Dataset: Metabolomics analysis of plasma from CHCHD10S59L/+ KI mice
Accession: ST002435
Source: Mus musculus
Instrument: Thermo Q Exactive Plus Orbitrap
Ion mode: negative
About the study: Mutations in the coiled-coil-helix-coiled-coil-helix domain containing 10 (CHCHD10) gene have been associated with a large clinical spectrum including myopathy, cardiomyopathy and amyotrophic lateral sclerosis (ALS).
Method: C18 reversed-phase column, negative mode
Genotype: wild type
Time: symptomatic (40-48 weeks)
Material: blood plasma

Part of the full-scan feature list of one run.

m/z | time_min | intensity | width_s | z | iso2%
245.103 | 9.97 | 4.9e5 | 4 | 1 | -
155.071 | 9.97 | 3.5e5 | 3 | - | -
273.154 | 9.97 | 1.8e5 | 6 | - | -
111.080 | 9.97 | 1.6e5 | 3 | - | -
253.070 | 9.97 | 5.9e5 | 3 | 1 | -
341.209 | 9.97 | 5.8e5 | 3 | 1 | -
237.080 | 9.97 | 2.6e5 | 6 | - | -
357.240 | 9.98 | 8.0e5 | 4 | 1 | -
257.140 | 9.98 | 4.4e5 | 7 | - | -
157.086 | 9.98 | 1.8e5 | 6 | - | -
118.926 | 9.99 | 2.9e5 | 2 | - | -
141.091 | 9.99 | 1.6e5 | 4 | - | -
375.167 | 9.99 | 7.1e5 | 4 | 1 | 8
371.219 | 9.99 | 1.9e5 | 7 | - | -
397.149 | 9.99 | 1.7e5 | 4 | - | -
271.119 | 10.00 | 2.0e5 | 7 | - | -
310.932 | 10.02 | 6.4e5 | 36 | - | -
333.183 | 10.02 | 5.5e5 | 3 | 1 | -
118.926 | 10.02 | 3.0e5 | 2 | - | -
495.181 | 10.02 | 2.1e5 | 3 | 1 | -
195.102 | 10.02 | 1.8e5 | 4 | - | -
225.113 | 10.03 | 8.9e5 | 4 | 1 | -
360.240 | 10.03 | 3.7e5 | 4 | - | -
231.124 | 10.04 | 4.3e5 | 7 | - | -
282.172 | 10.04 | 2.3e5 | 4 | - | -
247.155 | 10.05 | 1.6e5 | 3 | - | -
419.277 | 10.06 | 2.4e5 | 4 | 1 | -
298.098 | 10.06 | 2.1e5 | 3 | - | -
301.166 | 10.06 | 2.0e5 | 8 | - | -
350.120 | 10.06 | 8.9e5 | 3 | 1 | -
236.127 | 10.06 | 4.5e5 | 3 | - | -
314.071 | 10.06 | 3.2e5 | 3 | - | -
272.104 | 10.06 | 3.1e5 | 3 | - | -
197.118 | 10.06 | 2.8e5 | 3 | - | -
412.091 | 10.06 | 2.4e5 | 3 | - | -
199.097 | 10.07 | 4.2e5 | 4 | 1 | -
118.926 | 10.07 | 3.6e5 | 3 | - | -
344.103 | 10.07 | 3.1e5 | 3 | - | -
418.108 | 10.07 | 2.7e5 | 3 | - | -
475.183 | 10.07 | 2.6e5 | 3 | 1 | -
246.039 | 10.07 | 2.5e5 | 3 | - | -
178.050 | 10.07 | 1.0e6 | 4 | - | -
134.060 | 10.07 | 8.9e5 | 3 | 1 | -
385.235 | 10.09 | 8.5e5 | 19 | - | -
169.086 | 10.09 | 2.3e5 | 4 | - | -
442.092 | 10.09 | 1.9e5 | 4 | 1 | 39
227.090 | 10.09 | 9.1e5 | 3 | 1 | -
275.151 | 10.09 | 4.9e5 | 5 | 1 | -
417.261 | 10.09 | 3.2e5 | 11 | - | -
113.023 | 10.09 | 2.7e5 | 66 | - | -
446.123 | 10.09 | 2.0e5 | 3 | - | -
471.181 | 10.09 | 1.8e5 | 5 | 1 | -
325.177 | 10.09 | 1.7e5 | 5 | - | -
312.182 | 10.10 | 2.5e5 | 3 | - | -
245.103 | 10.10 | 5.5e5 | 4 | 1 | -
160.105 | 10.10 | 2.1e5 | 4 | - | -
118.926 | 10.11 | 3.2e5 | 3 | - | -
386.239 | 10.11 | 2.1e5 | 9 | - | -
173.118 | 10.11 | 1.9e5 | 3 | - | -
307.117 | 10.11 | 1.7e5 | 3 | - | -
285.135 | 10.12 | 7.1e5 | 4 | 1 | -
441.171 | 10.12 | 3.5e5 | 3 | 1 | -
200.092 | 10.12 | 2.1e5 | 11 | - | -
345.195 | 10.13 | 3.2e5 | 3 | 1 | 30
229.108 | 10.13 | 2.9e5 | 4 | - | -
286.167 | 10.13 | 1.7e5 | 4 | - | -
257.140 | 10.13 | 5.8e5 | 4 | 1 | -
259.119 | 10.13 | 4.0e5 | 4 | 1 | -
270.172 | 10.14 | 3.3e5 | 4 | 1 | -
405.204 | 10.14 | 1.7e5 | 3 | - | -
118.926 | 10.14 | 3.4e5 | 2 | - | -
244.156 | 10.15 | 2.0e5 | 4 | - | -
282.172 | 10.16 | 3.8e5 | 3 | 1 | -
251.129 | 10.16 | 2.3e5 | 4 | 1 | -
585.210 | 10.16 | 1.8e5 | 4 | 1 | 95
357.204 | 10.17 | 1.7e5 | 12 | - | -
185.081 | 10.18 | 2.4e5 | 6 | - | -
428.227 | 10.18 | 2.5e5 | 3 | 1 | -
401.219 | 10.19 | 1.8e5 | 20 | - | -
118.926 | 10.20 | 3.6e5 | 2 | - | -
221.058 | 10.20 | 2.6e5 | 4 | - | -
311.151 | 10.20 | 2.2e5 | 5 | - | -
466.222 | 10.20 | 1.9e5 | 3 | 1 | -
241.108 | 10.20 | 7.2e5 | 4 | 1 | -
321.182 | 10.21 | 2.4e5 | 3 | 1 | -
238.145 | 10.21 | 2.7e5 | 4 | - | -
271.119 | 10.21 | 2.2e5 | 5 | - | -
349.177 | 10.21 | 1.7e5 | 3 | - | -
117.918 | 10.22 | 6.7e5 | 23 | - | -
291.122 | 10.22 | 6.1e5 | 4 | 1 | -
102.956 | 10.22 | 5.4e5 | 32 | - | -
325.214 | 10.22 | 3.3e5 | 4 | 1 | -
316.213 | 10.22 | 2.0e5 | 8 | - | -
245.140 | 10.23 | 6.5e5 | 4 | 1 | -
211.097 | 10.23 | 3.9e5 | 5 | 1 | -
146.960 | 10.24 | 5.3e5 | 5 | - | -
259.155 | 10.24 | 2.7e5 | 4 | 1 | -
399.203 | 10.24 | 2.0e5 | 17 | - | -
414.097 | 10.24 | 4.2e5 | 4 | 1 | 32
239.090 | 10.24 | 3.9e5 | 3 | - | -
167.032 | 10.24 | 3.2e5 | 34 | - | -
444.218 | 10.25 | 7.8e5 | 4 | - | -
285.135 | 10.25 | 6.4e5 | 4 | 1 | -
446.907 | 10.25 | 1.9e5 | 11 | - | -
288.161 | 10.25 | 4.0e5 | 3 | 1 | -
228.124 | 10.26 | 1.9e5 | 12 | - | -
118.926 | 10.26 | 3.4e5 | 1 | - | -
347.114 | 10.26 | 3.1e5 | 5 | - | -
445.222 | 10.26 | 1.7e5 | 3 | - | -
214.108 | 10.27 | 2.2e5 | 4 | - | -
100.932 | 10.27 | 2.6e5 | 6 | - | -
274.138 | 10.27 | 1.8e5 | 4 | - | -
118.926 | 10.28 | 3.8e5 | 4 | - | -
309.219 | 10.29 | 1.1e6 | 3 | 1 | -
372.214 | 10.29 | 4.4e5 | 4 | 1 | -
423.213 | 10.29 | 3.6e5 | 5 | - | -
536.371 | 10.29 | 3.2e5 | 2 | 1 | -
295.117 | 10.29 | 2.9e5 | 5 | - | -
347.162 | 10.29 | 1.8e5 | 7 | - | -
263.130 | 10.29 | 1.7e5 | 3 | - | -
248.127 | 10.29 | 8.4e5 | 3 | - | -
117.918 | 10.29 | 7.4e5 | 3 | - | -
450.248 | 10.29 | 7.3e5 | 2 | 1 | -
472.230 | 10.29 | 6.4e5 | 2 | 1 | -
424.091 | 10.29 | 4.5e5 | 3 | 1 | -
353.054 | 10.29 | 3.5e5 | 3 | - | -
453.298 | 10.29 | 3.4e5 | 3 | 1 | -
371.068 | 10.29 | 2.8e5 | 3 | - | -
262.122 | 10.29 | 2.7e5 | 3 | - | -
316.115 | 10.29 | 2.4e5 | 3 | - | -
132.942 | 10.29 | 2.4e5 | 5 | - | -
199.097 | 10.29 | 2.3e5 | 3 | - | -
447.199 | 10.29 | 2.2e5 | 2 | - | -
366.063 | 10.29 | 2.1e5 | 3 | - | -
378.085 | 10.29 | 2.1e5 | 2 | - | -
492.079 | 10.29 | 1.9e5 | 3 | 1 | -
281.054 | 10.29 | 1.8e5 | 4 | - | -
475.280 | 10.29 | 1.1e6 | 2 | 1 | -
284.104 | 10.29 | 8.6e5 | 3 | 1 | 39
356.103 | 10.29 | 8.5e5 | 3 | 1 | -
183.102 | 10.29 | 7.8e5 | 4 | - | -
285.066 | 10.29 | 6.2e5 | 4 | 1 | -
313.178 | 10.29 | 5.8e5 | 7 | 1 | -
310.098 | 10.29 | 4.4e5 | 3 | 1 | -
313.120 | 10.29 | 4.0e5 | 3 | - | -
466.213 | 10.29 | 1.9e5 | 2 | - | -
168.989 | 10.29 | 1.8e5 | 9 | - | -
326.071 | 10.30 | 1.0e6 | 3 | 1 | 13
139.112 | 10.30 | 4.8e5 | 4 | - | -
543.267 | 10.30 | 3.4e5 | 2 | 1 | -
498.096 | 10.30 | 2.3e5 | 4 | - | -
427.058 | 10.30 | 1.9e5 | 3 | - | -
421.041 | 10.30 | 1.8e5 | 4 | - | -
430.108 | 10.30 | 6.5e5 | 4 | - | -
359.071 | 10.30 | 4.4e5 | 4 | 1 | -
425.217 | 10.30 | 2.8e5 | 3 | - | -
258.171 | 10.30 | 2.0e5 | 5 | - | -
323.021 | 10.30 | 1.8e5 | 3 | - | -
352.092 | 10.30 | 1.7e5 | 4 | - | -
415.198 | 10.30 | 1.6e5 | 15 | - | -
114.933 | 10.31 | 7.1e5 | 60 | - | -
292.087 | 10.31 | 1.8e5 | 4 | - | -
239.069 | 10.31 | 1.7e5 | 3 | - | -
413.266 | 10.32 | 2.4e5 | 5 | 1 | -
321.183 | 10.32 | 1.9e5 | 3 | - | -
329.161 | 10.32 | 2.1e5 | 8 | - | -
299.112 | 10.32 | 1.7e5 | 6 | - | -
381.193 | 10.33 | 2.1e5 | 5 | - | -
439.243 | 10.33 | 2.7e5 | 3 | 1 | -
192.928 | 10.33 | 2.5e5 | 38 | - | -
241.106 | 10.34 | 3.6e5 | 3 | - | -
253.145 | 10.35 | 3.3e5 | 4 | 1 | -
239.090 | 10.35 | 2.0e5 | 5 | - | -
343.995 | 10.35 | 8.4e5 | 3 | 1 | -
333.008 | 10.36 | 9.2e5 | 7 | 1 | -
291.122 | 10.36 | 5.8e5 | 4 | 1 | -
257.140 | 10.36 | 4.6e5 | 5 | - | -
270.143 | 10.36 | 4.5e5 | 4 | 1 | -
117.918 | 10.37 | 6.3e5 | 2 | - | -
440.277 | 10.37 | 2.4e5 | 3 | - | -
166.050 | 10.37 | 1.7e5 | 3 | - | -
511.212 | 10.37 | 2.2e5 | 3 | 1 | -
166.087 | 10.37 | 6.0e5 | 3 | 1 | -
355.083 | 10.37 | 4.4e5 | 3 | - | -
309.086 | 10.37 | 3.8e5 | 3 | - | -
325.156 | 10.37 | 2.6e5 | 3 | 1 | -
389.183 | 10.37 | 2.6e5 | 5 | - | -
234.075 | 10.37 | 1.8e5 | 3 | - | -
351.193 | 10.37 | 1.7e5 | 3 | - | -
609.214 | 10.38 | 6.2e5 | 2 | 1 | -
324.143 | 10.38 | 5.9e5 | 5 | 1 | -
351.071 | 10.38 | 5.0e5 | 5 | 1 | 29
425.267 | 10.38 | 4.5e5 | 4 | 1 | -
497.075 | 10.38 | 4.0e5 | 4 | 1 | -
433.031 | 10.38 | 2.7e5 | 4 | - | -
603.197 | 10.38 | 2.7e5 | 3 | 1 | -
283.083 | 10.38 | 2.6e5 | 3 | - | -
557.200 | 10.38 | 2.5e5 | 3 | - | -
419.059 | 10.38 | 2.4e5 | 4 | - | -
371.055 | 10.38 | 2.2e5 | 3 | - | -
677.201 | 10.38 | 1.7e5 | 2 | - | -
226.122 | 10.38 | 6.3e5 | 3 | - | -
157.086 | 10.38 | 4.0e5 | 4 | - | -
271.156 | 10.38 | 3.3e5 | 6 | - | -
671.185 | 10.38 | 3.3e5 | 3 | 1 | -
367.224 | 10.38 | 3.0e5 | 3 | - | -
237.080 | 10.38 | 2.6e5 | 11 | - | -
182.118 | 10.38 | 2.3e5 | 3 | - | -
343.213 | 10.38 | 2.2e5 | 8 | - | -
325.050 | 10.38 | 2.2e5 | 2 | - | -
491.058 | 10.39 | 7.6e5 | 4 | 1 | -
531.198 | 10.39 | 5.4e5 | 3 | 1 | 33
373.056 | 10.39 | 4.1e5 | 4 | 1 | 36
441.043 | 10.39 | 2.1e5 | 4 | - | -
257.103 | 10.39 | 1.7e5 | 2 | - | -
565.062 | 10.39 | 1.7e5 | 3 | - | -
117.918 | 10.39 | 6.9e5 | 12 | - | -
357.240 | 10.39 | 5.8e5 | 3 | 1 | -
385.224 | 10.39 | 4.1e5 | 10 | 1 | -
207.051 | 10.39 | 3.6e5 | 235 | - | -
261.008 | 10.39 | 2.6e5 | 6 | - | -
356.081 | 10.39 | 2.4e5 | 41 | - | -
447.047 | 10.39 | 2.0e5 | 3 | - | -
498.097 | 10.39 | 1.9e5 | 3 | - | -
242.140 | 10.40 | 7.0e5 | 46 | - | -
519.239 | 10.40 | 2.4e5 | 3 | - | -
433.293 | 10.40 | 5.9e5 | 3 | 1 | -
207.012 | 10.40 | 5.7e5 | 13 | 1 | -
370.224 | 10.40 | 2.8e5 | 8 | 1 | -
377.074 | 10.40 | 1.9e5 | 4 | - | -
253.106 | 10.40 | 1.8e5 | 4 | - | -
496.100 | 10.41 | 5.7e5 | 3 | - | -
401.266 | 10.41 | 4.2e5 | 4 | - | -
169.086 | 10.41 | 3.3e5 | 3 | - | -
487.213 | 10.41 | 2.2e5 | 4 | 1 | -
363.019 | 10.41 | 2.3e5 | 7 | - | -
273.135 | 10.41 | 7.9e5 | 4 | - | -
215.092 | 10.41 | 1.8e5 | 6 | - | -
141.091 | 10.43 | 4.5e5 | 3 | - | -
242.176 | 10.43 | 4.2e5 | 3 | 1 | -
227.129 | 10.44 | 7.2e5 | 8 | 1 | -
482.084 | 10.45 | 5.5e5 | 4 | 1 | 37
245.140 | 10.46 | 1.1e6 | 3 | - | -
255.122 | 10.46 | 6.7e5 | 3 | 1 | -
259.119 | 10.46 | 4.6e5 | 3 | 1 | -
365.197 | 10.46 | 4.3e5 | 9 | - | -
118.926 | 10.46 | 3.0e5 | 2 | - | -
375.157 | 10.46 | 2.1e5 | 6 | - | -
313.128 | 10.46 | 1.8e5 | 2 | - | -
268.117 | 10.47 | 2.6e5 | 3 | - | -
296.187 | 10.47 | 2.4e5 | 7 | - | -
241.108 | 10.47 | 2.1e5 | 5 | - | -
357.193 | 10.47 | 1.9e5 | 5 | - | -
263.129 | 10.47 | 3.2e5 | 3 | 1 | -
323.109 | 10.47 | 2.2e5 | 4 | - | -
385.235 | 10.47 | 2.0e5 | 4 | 1 | -
246.143 | 10.47 | 1.7e5 | 3 | - | -
299.150 | 10.48 | 4.6e5 | 3 | 1 | -
239.048 | 10.48 | 3.6e5 | 3 | - | -
399.251 | 10.48 | 9.8e5 | 4 | 1 | -
211.097 | 10.48 | 2.7e5 | 4 | - | -
411.251 | 10.50 | 1.9e5 | 6 | 1 | -
253.099 | 10.50 | 2.6e5 | 3 | 1 | -
407.218 | 10.51 | 5.8e5 | 3 | 1 | -
313.120 | 10.51 | 1.8e5 | 4 | - | -
289.166 | 10.52 | 3.3e5 | 3 | - | -
197.118 | 10.52 | 7.5e5 | 5 | 1 | -
301.039 | 10.52 | 2.0e5 | 3 | - | -
261.171 | 10.53 | 7.9e5 | 3 | - | -
428.112 | 10.53 | 3.3e5 | 4 | 1 | 38
329.159 | 10.53 | 1.7e5 | 4 | - | -
239.090 | 10.54 | 2.1e5 | 4 | - | -
127.112 | 10.54 | 1.7e5 | 5 | - | -
266.989 | 10.55 | 2.4e5 | 3 | - | -
360.240 | 10.55 | 1.8e5 | 4 | - | -
325.166 | 10.55 | 1.8e5 | 6 | - | -
296.148 | 10.55 | 1.1e6 | 3 | 1 | -
214.145 | 10.55 | 4.1e5 | 4 | - | -
372.240 | 10.55 | 3.2e5 | 4 | - | -
239.077 | 10.55 | 2.1e5 | 18 | - | -
411.159 | 10.56 | 5.9e5 | 2 | 1 | 28
403.198 | 10.56 | 2.5e5 | 6 | - | -
364.136 | 10.56 | 2.5e5 | 3 | - | -
179.107 | 10.56 | 1.8e5 | 4 | - | -
213.113 | 10.57 | 6.7e5 | 5 | 1 | -
146.960 | 10.57 | 5.3e5 | 18 | - | -
257.140 | 10.57 | 4.9e5 | 7 | 1 | -
132.922 | 10.59 | 8.1e5 | 36 | - | -
214.108 | 10.59 | 3.6e5 | 6 | - | -
114.989 | 10.59 | 2.1e5 | 7 | - | -
217.017 | 10.59 | 5.0e5 | 4 | - | -
305.137 | 10.59 | 4.9e5 | 3 | - | -
146.938 | 10.59 | 3.5e5 | 90 | - | -
452.924 | 10.59 | 3.1e5 | 11 | - | -
614.332 | 10.59 | 8.1e5 | 7 | 1 | -
114.933 | 10.59 | 7.8e5 | 41 | - | -
441.170 | 10.59 | 7.7e5 | 3 | 1 | -
413.266 | 10.59 | 6.9e5 | 3 | 1 | -
446.906 | 10.59 | 4.7e5 | 13 | - | -
225.132 | 10.59 | 3.4e5 | 14 | - | -
612.316 | 10.59 | 2.7e5 | 7 | - | -
170.118 | 10.59 | 2.5e5 | 2 | - | -
582.882 | 10.59 | 1.9e5 | 6 | - | -
483.345 | 10.59 | 1.7e5 | 3 | - | -
159.102 | 10.60 | 7.9e5 | 8 | 1 | -
128.949 | 10.60 | 7.3e5 | 6 | - | -
146.960 | 10.60 | 6.7e5 | 12 | - | -
134.894 | 10.60 | 5.7e5 | 7 | - | -
589.390 | 10.60 | 4.4e5 | 4 | - | -
117.924 | 10.60 | 3.3e5 | 11 | - | -
301.123 | 10.60 | 3.1e5 | 2 | - | -
503.215 | 10.60 | 2.9e5 | 3 | - | -
246.887 | 10.60 | 2.9e5 | 7 | - | -
165.055 | 10.60 | 2.7e5 | 4 | - | -
126.904 | 10.60 | 2.3e5 | 8 | - | -
115.039 | 10.60 | 1.8e5 | 6 | - | -
682.319 | 10.60 | 1.7e5 | 3 | - | -
190.928 | 10.60 | 4.5e5 | 94 | - | -
132.867 | 10.60 | 3.3e5 | 6 | - | -
453.191 | 10.60 | 3.1e5 | 3 | - | -
169.086 | 10.60 | 2.9e5 | 3 | - | -
100.932 | 10.60 | 2.8e5 | 5 | - | -
165.978 | 10.60 | 2.7e5 | 3 | - | -
104.953 | 10.60 | 2.6e5 | 33 | - | -
397.187 | 10.60 | 1.8e5 | 3 | - | -
136.891 | 10.60 | 1.8e5 | 9 | - | -
373.125 | 10.60 | 1.7e5 | 3 | - | -
117.918 | 10.61 | 9.3e5 | 27 | - | -
61.987 | 10.61 | 5.1e5 | 4 | - | -
273.135 | 10.61 | 4.4e5 | 4 | - | -
118.926 | 10.61 | 4.2e5 | 3 | - | -
271.156 | 10.61 | 3.3e5 | 4 | - | -
394.891 | 10.61 | 2.2e5 | 2 | - | -
407.208 | 10.61 | 1.8e5 | 2 | - | -
520.911 | 10.61 | 1.7e5 | 4 | - | -
317.161 | 10.61 | 1.7e5 | 5 | - | -
331.177 | 10.61 | 1.7e5 | 3 | - | -
97.930 | 10.61 | 1.7e5 | 9 | - | -
102.956 | 10.61 | 7.9e5 | 175 | - | -
100.925 | 10.61 | 3.9e5 | 8 | - | -
259.119 | 10.61 | 3.1e5 | 4 | - | -
383.208 | 10.61 | 2.9e5 | 27 | - | -
467.313 | 10.61 | 2.2e5 | 3 | - | -
253.069 | 10.61 | 2.0e5 | 2 | - | -
235.020 | 10.61 | 1.8e5 | 4 | - | -
129.018 | 10.61 | 1.7e5 | 7 | - | -
225.113 | 10.62 | 2.2e5 | 17 | - | -
590.394 | 10.62 | 1.9e5 | 3 | - | -
185.081 | 10.62 | 4.5e5 | 4 | - | -
103.919 | 10.62 | 3.7e5 | 38 | - | -
415.282 | 10.62 | 3.3e5 | 4 | - | -
351.193 | 10.62 | 2.2e5 | 3 | - | -
326.234 | 10.63 | 7.4e5 | 3 | - | -
164.927 | 10.63 | 5.3e5 | 215 | - | -
141.091 | 10.63 | 2.5e5 | 5 | - | -
327.193 | 10.63 | 2.4e5 | 3 | - | -
110.975 | 10.63 | 2.0e5 | 6 | - | -
118.932 | 10.63 | 1.8e5 | 3 | - | -
276.049 | 10.63 | 2.7e5 | 4 | - | -
164.071 | 10.63 | 5.4e5 | 3 | - | -
388.235 | 10.63 | 4.2e5 | 7 | - | -
266.140 | 10.63 | 1.7e5 | 4 | - | -
208.061 | 10.64 | 8.0e5 | 4 | 1 | -
308.223 | 10.64 | 4.4e5 | 3 | - | -
407.218 | 10.64 | 2.1e5 | 2 | - | -
145.923 | 10.64 | 1.9e5 | 56 | - | -
327.238 | 10.64 | 1.9e5 | 3 | - | -
199.134 | 10.64 | 3.5e5 | 4 | 1 | -
118.926 | 10.65 | 4.0e5 | 3 | - | -
252.161 | 10.65 | 2.2e5 | 4 | 1 | -
299.150 | 10.66 | 3.4e5 | 4 | - | -
200.129 | 10.66 | 5.0e5 | 4 | - | -
341.115 | 10.66 | 1.8e5 | 3 | - | -
537.221 | 10.67 | 1.9e5 | 5 | 1 | -
259.155 | 10.67 | 2.6e5 | 4 | - | -
159.102 | 10.68 | 3.7e5 | 7 | - | -
342.229 | 10.68 | 2.1e5 | 4 | - | -
423.287 | 10.68 | 1.7e5 | 5 | - | -
309.133 | 10.69 | 6.9e5 | 4 | 1 | -
118.926 | 10.69 | 3.2e5 | 5 | - | -
377.120 | 10.70 | 2.0e5 | 4 | - | -
240.161 | 10.70 | 2.0e5 | 4 | - | -
113.096 | 10.71 | 2.1e5 | 4 | - | -
364.227 | 10.71 | 1.9e5 | 8 | - | -
225.074 | 10.71 | 7.8e5 | 3 | 1 | -
213.982 | 10.71 | 4.1e5 | 6 | 1 | -
305.062 | 10.71 | 3.4e5 | 3 | - | -
141.091 | 10.71 | 2.1e5 | 3 | - | -
299.045 | 10.72 | 1.9e5 | 3 | - | -
373.050 | 10.72 | 1.8e5 | 3 | - | -
221.118 | 10.73 | 1.8e5 | 3 | - | -
211.058 | 10.73 | 6.8e5 | 9 | - | -
185.118 | 10.73 | 2.7e5 | 3 | - | -
276.091 | 10.73 | 2.2e5 | 4 | - | -
241.106 | 10.74 | 4.3e5 | 3 | - | -
280.967 | 10.74 | 2.8e5 | 3 | - | -
448.948 | 10.74 | 2.4e5 | 4 | - | -
241.145 | 10.74 | 7.2e5 | 7 | 1 | -
285.171 | 10.75 | 3.6e5 | 3 | - | -
367.213 | 10.75 | 5.5e5 | 11 | 1 | -
